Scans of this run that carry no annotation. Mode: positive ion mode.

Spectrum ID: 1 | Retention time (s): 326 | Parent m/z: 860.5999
#m/z (Th)	INTENSITY
262.2523	0.16
500.4801	0.07
500.5020	0.05
518.4935	0.75
536.5036	0.13
800.4993	0.06
802.5423	0.07
802.5731	0.04
842.5966	0.89
860.6005	1.00
$$$$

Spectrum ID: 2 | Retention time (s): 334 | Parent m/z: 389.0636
#m/z (Th)	INTENSITY
116.9674	0.28
134.9772	0.04
195.0355	1.00
371.0551	0.15
389.0657	0.06
$$$$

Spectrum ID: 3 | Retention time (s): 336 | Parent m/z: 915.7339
#m/z (Th)	INTENSITY
469.3297	0.29
469.3633	1.00
721.5801	0.13
915.7286	0.36
$$$$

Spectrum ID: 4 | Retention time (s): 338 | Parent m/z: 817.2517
#m/z (Th)	INTENSITY
179.1082	0.36
184.0760	0.20
219.1753	1.00
220.1829	0.12
470.2263	0.20
632.3344	0.11
758.5615	0.14
800.5180	0.73
800.5617	0.12
817.2522	0.60
$$$$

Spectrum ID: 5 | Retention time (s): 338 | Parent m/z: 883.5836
#m/z (Th)	INTENSITY
184.0737	0.18
689.5579	1.00
883.5943	0.20
$$$$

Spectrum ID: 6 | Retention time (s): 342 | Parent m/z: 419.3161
#m/z (Th)	INTENSITY
71.0843	0.09
85.0985	0.07
127.1498	0.25
149.0246	1.00
275.1672	0.58
384.2804	0.07
419.3116	0.60
$$$$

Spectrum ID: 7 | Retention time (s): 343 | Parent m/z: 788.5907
#m/z (Th)	INTENSITY
184.0735	0.16
730.5385	1.00
788.5881	0.21
$$$$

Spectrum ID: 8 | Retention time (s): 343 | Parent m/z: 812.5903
#m/z (Th)	INTENSITY
184.0721	0.11
219.1751	0.08
754.5377	1.00
812.5900	0.21
$$$$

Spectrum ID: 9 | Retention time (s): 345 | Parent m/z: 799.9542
#m/z (Th)	INTENSITY
184.0727	1.00
185.0772	0.21
219.1784	0.19
754.5209	0.18
754.5438	0.30
$$$$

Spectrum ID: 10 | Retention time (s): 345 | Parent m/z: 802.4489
#m/z (Th)	INTENSITY
203.1425	0.04
219.1733	1.00
220.1769	0.64
729.4616	0.05
785.5267	0.32
$$$$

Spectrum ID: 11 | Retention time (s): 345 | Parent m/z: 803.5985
#m/z (Th)	INTENSITY
219.1741	1.00
220.1773	0.79
221.1801	0.19
786.5308	0.28
$$$$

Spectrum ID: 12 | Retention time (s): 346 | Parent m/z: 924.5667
#m/z (Th)	INTENSITY
184.0737	0.11
730.5371	1.00
924.5662	0.23
$$$$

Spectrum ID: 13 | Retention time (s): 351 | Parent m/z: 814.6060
#m/z (Th)	INTENSITY
184.0730	0.13
756.5538	1.00
814.6044	0.15
$$$$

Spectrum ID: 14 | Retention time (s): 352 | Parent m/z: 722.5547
#m/z (Th)	INTENSITY
184.0721	0.07
280.2625	0.02
462.7965	0.02
502.4966	0.05
520.5089	0.06
652.4376	0.01
664.5186	0.01
682.4485	0.03
693.0080	0.04
722.5504	1.00
$$$$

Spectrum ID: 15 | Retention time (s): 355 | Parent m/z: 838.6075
#m/z (Th)	INTENSITY
184.0728	0.11
780.5522	1.00
838.6053	0.14
$$$$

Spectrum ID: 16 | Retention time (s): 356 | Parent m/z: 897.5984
#m/z (Th)	INTENSITY
184.0727	0.19
703.5731	1.00
897.5998	0.15
$$$$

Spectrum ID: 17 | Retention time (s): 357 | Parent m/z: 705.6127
#m/z (Th)	INTENSITY
184.0739	1.00
185.0770	0.38
186.0782	0.16
687.5688	0.05
$$$$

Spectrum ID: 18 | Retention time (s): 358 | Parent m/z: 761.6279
#m/z (Th)	INTENSITY
184.0732	0.27
703.5736	1.00
761.6249	0.12
$$$$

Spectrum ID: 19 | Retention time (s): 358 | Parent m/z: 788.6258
#m/z (Th)	INTENSITY
184.0731	0.20
647.5010	0.06
730.5346	0.04
770.6120	0.01
780.5522	0.03
788.6243	1.00
$$$$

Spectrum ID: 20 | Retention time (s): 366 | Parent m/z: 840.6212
#m/z (Th)	INTENSITY
184.0727	0.13
782.5690	1.00
840.6171	0.20
$$$$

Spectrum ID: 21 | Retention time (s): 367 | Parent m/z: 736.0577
#m/z (Th)	INTENSITY
184.0722	0.19
185.0777	0.04
186.0762	0.08
502.5068	0.05
528.4934	0.03
529.5342	0.03
546.5187	0.04
547.5273	0.04
706.5229	0.08
736.0581	1.00
$$$$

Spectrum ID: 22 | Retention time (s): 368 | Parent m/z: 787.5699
#m/z (Th)	INTENSITY
184.0732	0.35
727.5743	0.18
729.5883	1.00
$$$$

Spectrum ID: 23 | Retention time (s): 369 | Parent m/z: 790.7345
#m/z (Th)	INTENSITY
184.0728	0.19
369.3505	0.27
404.3889	0.09
732.5528	1.00
$$$$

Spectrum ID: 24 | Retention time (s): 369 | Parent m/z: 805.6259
#m/z (Th)	INTENSITY
146.9827	0.06
184.0729	1.00
600.5001	0.08
621.4759	0.10
622.4895	0.57
745.4870	0.11
746.4766	0.74
781.5495	0.05
782.5654	0.29
787.6040	0.05
$$$$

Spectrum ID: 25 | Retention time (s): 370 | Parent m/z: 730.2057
#m/z (Th)	INTENSITY
184.0728	1.00
185.0757	0.09
$$$$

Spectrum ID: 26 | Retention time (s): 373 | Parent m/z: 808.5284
#m/z (Th)	INTENSITY
125.0000	0.04
184.0729	1.00
185.0762	0.40
186.0776	0.14
805.9756	0.10
$$$$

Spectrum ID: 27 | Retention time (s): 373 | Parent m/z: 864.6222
#m/z (Th)	INTENSITY
184.0736	0.11
806.5688	1.00
864.6223	0.12
$$$$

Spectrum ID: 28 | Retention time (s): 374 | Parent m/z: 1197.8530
#m/z (Th)	INTENSITY
184.0729	0.09
782.5685	0.53
783.5707	0.27
806.5700	1.00
807.5709	0.58
808.5787	0.06
$$$$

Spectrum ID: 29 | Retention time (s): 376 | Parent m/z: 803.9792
#m/z (Th)	INTENSITY
184.0731	0.55
185.0759	0.05
621.4830	0.03
758.5652	0.04
782.5679	0.97
783.5718	1.00
784.5726	0.25
$$$$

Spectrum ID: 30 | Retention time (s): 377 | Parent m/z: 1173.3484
#m/z (Th)	INTENSITY
184.0727	0.06
758.5653	0.13
782.5673	1.00
783.5704	0.10
806.5652	0.12
$$$$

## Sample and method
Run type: pooled QC
Method: positive mode
Title: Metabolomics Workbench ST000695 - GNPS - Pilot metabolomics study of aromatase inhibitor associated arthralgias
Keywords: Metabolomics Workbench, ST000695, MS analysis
